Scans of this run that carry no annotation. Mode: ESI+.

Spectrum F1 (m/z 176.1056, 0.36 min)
big peaks [30-100%]: m/z 82.0532, 95.0619, 134.0714, 135.0792, 150.0569, 176.1060
mid-size peaks [10-30%]: m/z 83.0618, 88.0229, 94.0537, 108.0693, 161.0842
small peaks [0-10%]: m/z 87.0455, 93.0460, 116.0715, 120.0574, 135.0331, 149.0256, 150.0439

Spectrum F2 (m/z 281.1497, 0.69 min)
big peaks [30-100%]: m/z 134.0620, 235.1483
mid-size peaks [10-30%]: m/z 176.0737, 236.1514
small peaks [0-10%]: m/z 107.0510, 133.0666, 148.0776

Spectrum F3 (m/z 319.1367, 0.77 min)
big peaks [30-100%]: m/z 319.1363
small peaks [0-10%]: m/z 80.9702, 85.0565, 87.0453, 126.9040, 127.0400

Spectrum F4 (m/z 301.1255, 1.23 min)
big peaks [30-100%]: m/z 301.1259
mid-size peaks [10-30%]: m/z 140.0723, 182.0836
small peaks [0-10%]: m/z 85.0296, 97.0296

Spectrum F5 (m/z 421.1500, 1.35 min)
big peaks [30-100%]: m/z 196.0606, 224.0552
mid-size peaks [10-30%]: m/z 181.0392, 225.0596, 242.0664
small peaks [0-10%]: m/z 80.0194, 85.0297, 137.0483, 153.0562, 176.0222, 197.0662, 269.9858, 370.9725

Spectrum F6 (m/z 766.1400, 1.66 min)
big peaks [30-100%]: m/z 163.0412, 185.0419, 231.0475, 396.0922
mid-size peaks [10-30%]: m/z 231.0135, 397.1000, 634.8142
small peaks [0-10%]: m/z 89.0976, 214.8314, 276.8675, 379.0879, 435.6618, 540.0514

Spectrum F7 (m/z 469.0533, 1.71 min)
big peaks [30-100%]: m/z 163.0389, 251.9761
mid-size peaks [10-30%]: m/z 135.0460, 145.0282, 158.9758, 164.0444, 234.9933, 239.9989, 291.9955
small peaks [0-10%]: m/z 132.9596, 209.9866, 216.9820, 234.9700, 235.9785, 249.9836, 252.9815, 255.9941, 275.9749, 279.9931, 290.9979, 310.0057, 319.9901

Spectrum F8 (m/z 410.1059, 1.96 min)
big peaks [30-100%]: m/z 185.0424, 203.0526, 248.0529
mid-size peaks [10-30%]: m/z 229.1239, 231.1389, 249.0605, 266.9863
small peaks [0-10%]: m/z 122.0340, 176.0343, 186.0477, 230.0460, 231.1019, 267.9917, 353.1628, 394.0280, 395.0896

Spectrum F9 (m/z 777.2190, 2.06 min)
big peaks [30-100%]: m/z 166.0499, 194.0448, 196.0605, 212.0553, 224.0553
mid-size peaks [10-30%]: m/z 181.0370, 195.0483, 225.0589, 242.0658
small peaks [0-10%]: m/z 95.0497, 110.0603, 122.0606, 123.0442, 137.0474, 138.0550, 153.0543, 167.0533, 178.0493, 197.0639, 213.0585, 243.0704, 447.3436

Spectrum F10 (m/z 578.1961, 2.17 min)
big peaks [30-100%]: m/z 157.0759, 177.0545, 203.0814
mid-size peaks [10-30%]: m/z 145.0283, 204.0849, 325.1188, 342.1440
small peaks [0-10%]: m/z 130.0668, 138.0566, 140.0724, 145.0780, 150.0570, 158.0821, 214.0741, 267.1161, 343.1538, 578.2000

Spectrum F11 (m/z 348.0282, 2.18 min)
big peaks [30-100%]: m/z 181.9898, 209.9846, 239.9954, 255.9901, 265.9743
mid-size peaks [10-30%]: m/z 151.9790, 200.0007, 210.9911, 212.0009, 212.9847, 221.9852, 237.9796, 283.9845, 307.0007, 325.0112
small peaks [0-10%]: m/z 164.0364, 169.9922, 225.9831, 230.0137, 230.9984, 256.9974, 266.9825

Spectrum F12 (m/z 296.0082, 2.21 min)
big peaks [30-100%]: m/z 84.9603, 256.0237, 296.0071
mid-size peaks [10-30%]: m/z 102.9717, 258.0303, 279.0891
small peaks [0-10%]: m/z 87.0451, 103.0765, 109.9701, 120.9820, 150.0567, 153.9448, 177.0567, 178.0518, 200.0326, 240.0223, 254.0272, 263.9132, 272.8841, 278.0009, 279.0390, 288.6982

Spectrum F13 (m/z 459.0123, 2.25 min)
big peaks [30-100%]: m/z 209.9848, 239.9991
mid-size peaks [10-30%]: m/z 151.9811, 166.0516, 181.9921, 194.0479, 212.0026, 255.9941, 257.0013, 266.9842, 375.0312
small peaks [0-10%]: m/z 95.0504, 110.0614, 195.9715, 210.9903, 216.2307, 221.9875, 224.9735, 237.9825, 265.9784, 294.0304, 304.0161

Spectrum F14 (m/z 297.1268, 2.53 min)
big peaks [30-100%]: m/z 159.0110, 177.0216
mid-size peaks [10-30%]: m/z 252.0687
small peaks [0-10%]: m/z 130.9812, 148.9903, 160.0163, 177.0009, 178.0247, 179.0196, 253.0756

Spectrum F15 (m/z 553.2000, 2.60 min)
big peaks [30-100%]: m/z 166.0863, 204.0654, 233.0808, 300.1104, 342.1206
mid-size peaks [10-30%]: m/z 85.0299, 110.0981, 136.0775, 138.0918, 189.0911, 205.0721, 206.0482, 220.0634, 251.0961, 301.1192, 313.1212, 314.1288, 343.1299, 374.1470, 391.1572
small peaks [0-10%]: m/z 154.0875, 373.1442

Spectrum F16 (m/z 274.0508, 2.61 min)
big peaks [30-100%]: m/z 246.0195, 274.0508
mid-size peaks [10-30%]: m/z 247.0229
small peaks [0-10%]: m/z 248.0171

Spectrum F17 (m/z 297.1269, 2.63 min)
big peaks [30-100%]: m/z 159.0111, 177.0217
mid-size peaks [10-30%]: m/z 252.0688
small peaks [0-10%]: m/z 130.9799, 148.9902, 160.0143, 178.0249, 179.0200, 253.0720

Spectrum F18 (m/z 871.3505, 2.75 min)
big peaks [30-100%]: m/z 204.0655
mid-size peaks [10-30%]: m/z 166.0863, 172.0392, 205.0689, 325.1176, 357.1442, 682.2617, 714.2883
small peaks [0-10%]: m/z 136.0777, 138.0930, 190.0527, 333.1514, 335.1049, 339.1392, 355.1353, 358.1535, 367.1285, 487.1792, 488.1891, 520.2139, 683.2652, 715.3016

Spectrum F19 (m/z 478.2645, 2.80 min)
big peaks [30-100%]: m/z 85.0300, 272.0919, 300.0918, 317.0656
mid-size peaks [10-30%]: m/z 155.0714, 209.0834
small peaks [0-10%]: m/z 104.8538, 248.9767, 318.0730, 404.7458, 418.7487

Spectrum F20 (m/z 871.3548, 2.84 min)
big peaks [30-100%]: m/z 204.0655, 367.1284, 488.1810, 682.2598, 683.2620
mid-size peaks [10-30%]: m/z 138.0931, 166.0862, 205.0687, 325.1179, 333.1436, 334.1474, 335.1020, 339.1335, 353.1138, 355.1298, 357.1437, 368.1314, 520.2053, 714.2880
small peaks [0-10%]: m/z 341.1193, 354.1254, 627.2548

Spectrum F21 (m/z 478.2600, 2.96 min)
big peaks [30-100%]: m/z 317.0655
mid-size peaks [10-30%]: m/z 85.0290, 272.0916, 300.0870, 318.0745
small peaks [0-10%]: m/z 97.0299, 105.0191, 127.0405, 177.1651, 302.0481, 317.0138, 317.0307

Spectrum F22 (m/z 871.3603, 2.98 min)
big peaks [30-100%]: m/z 367.1286, 682.2598, 683.2617, 714.2850
mid-size peaks [10-30%]: m/z 166.0862, 204.0687, 335.1026, 339.1401, 353.1125, 355.1281, 368.1393, 488.1808, 489.1930, 506.2034, 520.2107, 650.2476, 715.2872
small peaks [0-10%]: m/z 138.0930, 325.1244, 341.1181, 354.1235, 356.1393

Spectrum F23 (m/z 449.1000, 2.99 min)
big peaks [30-100%]: m/z 155.0702, 287.0548, 288.1204, 299.0548, 329.0654, 395.0760, 413.0866, 433.2065
mid-size peaks [10-30%]: m/z 85.0299, 113.0226, 173.0833, 217.1108, 288.0633, 300.0641, 339.0927, 353.0722, 367.0812, 396.0862, 414.0988, 431.1049
small peaks [0-10%]: m/z 327.0533, 434.2156

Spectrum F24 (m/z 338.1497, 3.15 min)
big peaks [30-100%]: m/z 170.0600, 309.1230
mid-size peaks [10-30%]: m/z 144.0826, 171.0635, 171.0940, 178.0523, 184.0783, 321.1235
small peaks [0-10%]: m/z 130.0666, 138.0560, 172.0973, 177.0546, 291.1130, 310.1260, 322.1328

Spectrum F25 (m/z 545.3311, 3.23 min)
big peaks [30-100%]: m/z 545.3298
small peaks [0-10%]: m/z 85.0297, 256.0674, 282.8520, 298.1835, 409.4761, 450.4462

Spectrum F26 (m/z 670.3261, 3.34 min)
big peaks [30-100%]: m/z 265.0858, 670.3247
mid-size peaks [10-30%]: m/z 84.0821, 119.0503, 120.0581, 153.1043, 155.1201, 184.1469, 266.0931, 448.2299, 503.2721
small peaks [0-10%]: m/z 89.0211, 98.0972, 110.0973, 114.9519, 190.1876, 207.0683, 449.2300, 462.2496, 504.2762

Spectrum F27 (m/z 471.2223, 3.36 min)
big peaks [30-100%]: m/z 265.0972, 471.2197
mid-size peaks [10-30%]: m/z 85.0297, 127.0405, 293.0968
small peaks [0-10%]: m/z 90.1011, 95.0507, 97.0299, 105.0193, 145.0508, 172.0993, 209.1254, 218.1760, 421.4585, 462.9928

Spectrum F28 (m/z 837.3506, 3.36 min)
big peaks [30-100%]: m/z 204.0655
mid-size peaks [10-30%]: m/z 166.0862, 205.0689, 325.1180, 357.1450
small peaks [0-10%]: m/z 85.0297, 136.0775, 138.0933, 172.0392, 190.0528, 255.1160, 297.1270, 326.1281, 343.1334, 358.1514, 367.1343, 487.1726, 488.1891, 519.2042, 611.2632, 682.2736, 773.3115

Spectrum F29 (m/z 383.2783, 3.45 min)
big peaks [30-100%]: m/z 383.2767
small peaks [0-10%]: m/z 81.0713, 87.0452, 145.9239, 152.1450, 225.1468, 301.1092

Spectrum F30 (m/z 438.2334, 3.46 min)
big peaks [30-100%]: m/z 99.0808, 173.1536
mid-size peaks [10-30%]: m/z 85.0298, 97.0300, 127.0408, 129.1293
small peaks [0-10%]: m/z 105.0195, 109.0296, 127.0316, 145.0504, 155.1450, 174.1587, 247.9947, 403.4505

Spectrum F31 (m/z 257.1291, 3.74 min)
big peaks [30-100%]: m/z 212.1073, 228.0931, 229.0969, 229.1373, 242.1084, 257.1328
mid-size peaks [10-30%]: m/z 87.0453, 155.0717
small peaks [0-10%]: m/z 81.0712, 84.9608, 88.9040, 128.9155, 168.0027, 184.0791, 197.0862, 199.1324, 200.0966, 213.2715, 215.9798, 229.0778, 230.1388

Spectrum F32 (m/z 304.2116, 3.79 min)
big peaks [30-100%]: m/z 147.0441, 154.0652, 195.1045, 227.1276
mid-size peaks [10-30%]: m/z 90.9772, 159.0937, 169.0862, 186.1152, 211.0897
small peaks [0-10%]: m/z 101.0611, 111.0815, 118.9891, 119.0507, 148.0486, 153.0927, 155.0712, 168.0824, 185.1199, 196.1078, 228.1334, 243.2199, 253.8834

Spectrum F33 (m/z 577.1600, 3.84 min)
big peaks [30-100%]: m/z 85.0298, 176.1094, 234.1124, 299.0549, 329.0651, 395.0831, 413.0941
mid-size peaks [10-30%]: m/z 91.0556, 300.0627, 315.0559, 327.0531, 353.0701, 462.1223
small peaks [0-10%]: m/z 97.1355, 120.0821, 188.1078, 222.1143, 313.0402, 339.0915, 379.0869, 414.0972, 516.1376

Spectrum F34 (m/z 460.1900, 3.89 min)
big peaks [30-100%]: m/z 177.0572
mid-size peaks [10-30%]: m/z 145.0306, 147.0443, 178.0605
small peaks [0-10%]: m/z 133.0659, 166.0710, 221.0837, 251.0946, 272.1546, 291.0293

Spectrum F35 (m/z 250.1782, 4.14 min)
big peaks [30-100%]: m/z 250.1818
small peaks [0-10%]: m/z 85.0663, 87.0449, 90.9782, 96.1066, 104.1084, 107.0864, 111.0454, 133.1037, 158.0824, 171.1140, 173.0836, 217.1105

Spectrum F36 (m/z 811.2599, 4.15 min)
big peaks [30-100%]: m/z 147.0440, 177.0547
mid-size peaks [10-30%]: m/z 145.0288, 148.0491, 221.0846, 539.1550, 569.1625, 570.1807
small peaks [0-10%]: m/z 119.0495, 178.0597, 251.0934, 335.9257, 393.1218, 397.1335, 435.8134, 538.2335, 540.1689

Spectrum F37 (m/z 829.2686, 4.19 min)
big peaks [30-100%]: m/z 147.0460, 177.0546
mid-size peaks [10-30%]: m/z 145.0303, 221.0840, 251.0956, 397.1365
small peaks [0-10%]: m/z 117.0343, 119.0501, 148.0487, 165.0940, 173.0465, 178.0592, 205.8707, 226.1180, 319.0849, 367.1208, 539.1624, 569.1697, 722.5862

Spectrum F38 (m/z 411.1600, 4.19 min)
big peaks [30-100%]: m/z 411.1617
small peaks [0-10%]: m/z 86.0974, 111.0816, 213.0936, 276.0286, 313.0378

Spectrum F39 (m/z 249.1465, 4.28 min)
big peaks [30-100%]: m/z 249.1468
mid-size peaks [10-30%]: m/z 86.0612, 87.0451, 109.0656, 111.0453, 117.1173, 158.0830, 161.0832, 173.0823, 226.9565
small peaks [0-10%]: m/z 90.9777, 133.0667, 231.1409

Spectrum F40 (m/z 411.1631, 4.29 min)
big peaks [30-100%]: m/z 411.1623
small peaks [0-10%]: m/z 84.0725, 117.9732, 188.2205, 301.1443

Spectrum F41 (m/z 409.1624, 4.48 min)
big peaks [30-100%]: m/z 409.1620
small peaks [0-10%]: m/z 289.1074

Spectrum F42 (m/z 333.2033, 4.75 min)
big peaks [30-100%]: m/z 78.9700, 87.0453, 90.9786, 95.0868, 107.0864, 109.1023, 121.1044, 130.0264, 185.2292, 267.7981, 270.2820, 289.1831, 315.1982

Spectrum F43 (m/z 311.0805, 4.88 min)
big peaks [30-100%]: m/z 128.9876, 146.9965, 311.0807
mid-size peaks [10-30%]: m/z 83.0869, 84.9612, 110.9770, 165.0070, 201.0099, 219.0206, 265.0789, 283.0901
small peaks [0-10%]: m/z 81.0711, 95.0868, 107.0865, 109.1019, 121.1026, 131.0866, 137.0975, 174.9931, 248.9036, 266.9155, 275.2042

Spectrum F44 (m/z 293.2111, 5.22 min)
big peaks [30-100%]: m/z 79.0548, 81.0705, 93.0703, 95.0860, 105.0702, 107.0859, 109.0651, 119.0857, 121.1013, 133.1012, 147.1189, 149.0981, 219.1743, 275.2004, 293.2146
mid-size peaks [10-30%]: m/z 83.0861, 91.0547, 97.1016, 109.1016, 131.0856, 276.2036, 277.2160

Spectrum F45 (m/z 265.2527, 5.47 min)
big peaks [30-100%]: m/z 81.0705, 83.0861, 95.0859, 97.1026, 98.9846, 109.1015, 121.1028, 123.1170, 135.1168, 149.1326, 225.1272, 247.2416, 265.2567
mid-size peaks [10-30%]: m/z 85.0662, 85.1026, 93.0713, 107.0860, 111.1184, 137.1323, 151.1502, 163.1504, 177.1660

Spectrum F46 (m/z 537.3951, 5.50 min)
big peaks [30-100%]: m/z 537.3947
small peaks [0-10%]: m/z 369.2136

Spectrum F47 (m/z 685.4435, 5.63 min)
big peaks [30-100%]: m/z 396.2271, 685.4454
mid-size peaks [10-30%]: m/z 109.0265, 123.0420, 148.0859, 165.0911, 290.1485, 323.1623, 381.2034, 397.2315, 627.4039
small peaks [0-10%]: m/z 89.0610, 107.0484, 161.0958, 259.1333, 273.1499, 275.1305, 285.1506, 339.1993, 365.2142, 382.2142, 628.4189

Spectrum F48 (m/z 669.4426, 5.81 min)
big peaks [30-100%]: m/z 335.1825, 669.4399
mid-size peaks [10-30%]: m/z 391.2083, 639.4377, 640.4420
small peaks [0-10%]: m/z 81.0713, 83.0867, 95.0872, 107.0868, 109.1025, 147.1183, 163.1132, 283.2686, 336.1870, 365.2152, 380.2395, 392.2195, 443.2919, 507.4201, 637.4227, 638.4377, 641.4593

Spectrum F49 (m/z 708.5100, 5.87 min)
big peaks [30-100%]: m/z 383.1406, 439.2032, 495.2657, 496.2684, 551.3281, 607.3912, 663.4532
mid-size peaks [10-30%]: m/z 327.0779, 440.2065, 552.3319, 608.3943, 664.4561
small peaks [0-10%]: m/z 95.0870, 384.1438, 439.1463, 453.2191, 495.1622, 495.1975, 497.2825, 553.3472, 609.3990, 665.4566

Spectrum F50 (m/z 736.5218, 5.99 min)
big peaks [30-100%]: m/z 236.1491, 474.3786
mid-size peaks [10-30%]: m/z 75.1012, 144.1020, 456.3704, 475.3799, 498.3799
small peaks [0-10%]: m/z 95.0866, 109.1021, 162.1147, 236.1274, 237.1565, 383.1447, 439.2103, 457.3820, 480.3698, 481.3811, 495.2747, 499.3892, 520.4457, 595.4822, 607.3966

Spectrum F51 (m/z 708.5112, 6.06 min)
big peaks [30-100%]: m/z 439.2030, 495.2655, 496.2688, 551.3279, 607.3907, 663.4529
mid-size peaks [10-30%]: m/z 383.1404, 440.2063, 552.3314, 608.3939, 664.4563
small peaks [0-10%]: m/z 327.0774, 328.0815, 384.1434, 497.2727, 553.3362, 609.3959, 665.4603

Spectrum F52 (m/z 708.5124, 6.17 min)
big peaks [30-100%]: m/z 439.2035, 495.2650, 496.2688, 551.3280, 607.3919, 663.4542
mid-size peaks [10-30%]: m/z 327.0841, 383.1402, 440.2073, 552.3313, 608.3942, 664.4559
small peaks [0-10%]: m/z 85.0772, 87.0930, 95.0868, 132.8523, 189.9178, 384.1486, 497.2785, 609.4095, 624.4211

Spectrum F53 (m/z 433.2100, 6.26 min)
big peaks [30-100%]: m/z 155.0703, 433.2077
mid-size peaks [10-30%]: m/z 111.0443, 173.0813, 217.1106
small peaks [0-10%]: m/z 83.0506, 83.0868, 101.0609, 127.0771, 129.0559, 149.0252, 156.0761, 218.1134, 389.1869

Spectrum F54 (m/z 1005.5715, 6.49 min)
big peaks [30-100%]: m/z 937.5867, 938.5883
mid-size peaks [10-30%]: m/z 659.3612, 681.3400, 682.3655, 939.6066
small peaks [0-10%]: m/z 85.0297, 91.0403, 347.1003, 405.1410, 497.3129, 519.3016, 660.3770, 776.8383, 870.6049

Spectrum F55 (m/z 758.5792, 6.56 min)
big peaks [30-100%]: m/z 184.0733
mid-size peaks [10-30%]: m/z 236.1493, 671.5219, 758.5894
small peaks [0-10%]: m/z 86.0971, 125.0000, 184.0505, 185.0766, 496.3644, 498.3776, 571.4821, 672.5248, 685.5740

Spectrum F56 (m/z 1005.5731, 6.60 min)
big peaks [30-100%]: m/z 937.5858, 938.5849
mid-size peaks [10-30%]: m/z 659.3741, 681.3578, 939.5939
small peaks [0-10%]: m/z 85.0296, 102.9509, 173.0626, 210.2169, 585.2632, 611.7619, 633.5576, 682.3616

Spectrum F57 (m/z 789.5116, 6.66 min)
big peaks [30-100%]: m/z 789.5125
mid-size peaks [10-30%]: m/z 511.2877, 533.2720, 703.5045
small peaks [0-10%]: m/z 85.0297, 105.0712, 184.0758, 198.9779, 255.0821, 269.8782, 299.9004, 483.3036, 512.3006, 533.3500, 534.2841, 559.9802, 613.4858, 648.0470

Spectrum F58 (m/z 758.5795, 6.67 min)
big peaks [30-100%]: m/z 184.0733
mid-size peaks [10-30%]: m/z 236.1490, 671.5209, 758.5902
small peaks [0-10%]: m/z 86.0969, 125.0001, 144.1039, 185.0770, 496.3611, 498.3881, 571.4734, 580.5377, 672.5264

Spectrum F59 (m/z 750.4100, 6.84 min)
big peaks [30-100%]: m/z 709.3801, 710.3832, 711.3804
mid-size peaks [10-30%]: m/z 693.3506
small peaks [0-10%]: m/z 615.5088, 694.3505, 695.3494

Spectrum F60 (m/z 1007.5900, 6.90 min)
big peaks [30-100%]: m/z 939.6003, 940.6036
mid-size peaks [10-30%]: m/z 659.3708, 683.3718
small peaks [0-10%]: m/z 89.0610, 107.0045, 155.8545, 185.0428, 405.1410, 555.6082, 571.5964, 660.3765, 684.3737, 941.6407

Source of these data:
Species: Zea mays
MS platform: Q-Exactive
Study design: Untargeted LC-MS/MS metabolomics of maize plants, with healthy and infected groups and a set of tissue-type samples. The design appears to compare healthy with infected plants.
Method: Q-Exactive LC-MS/MS
Project: 3D-Maize I
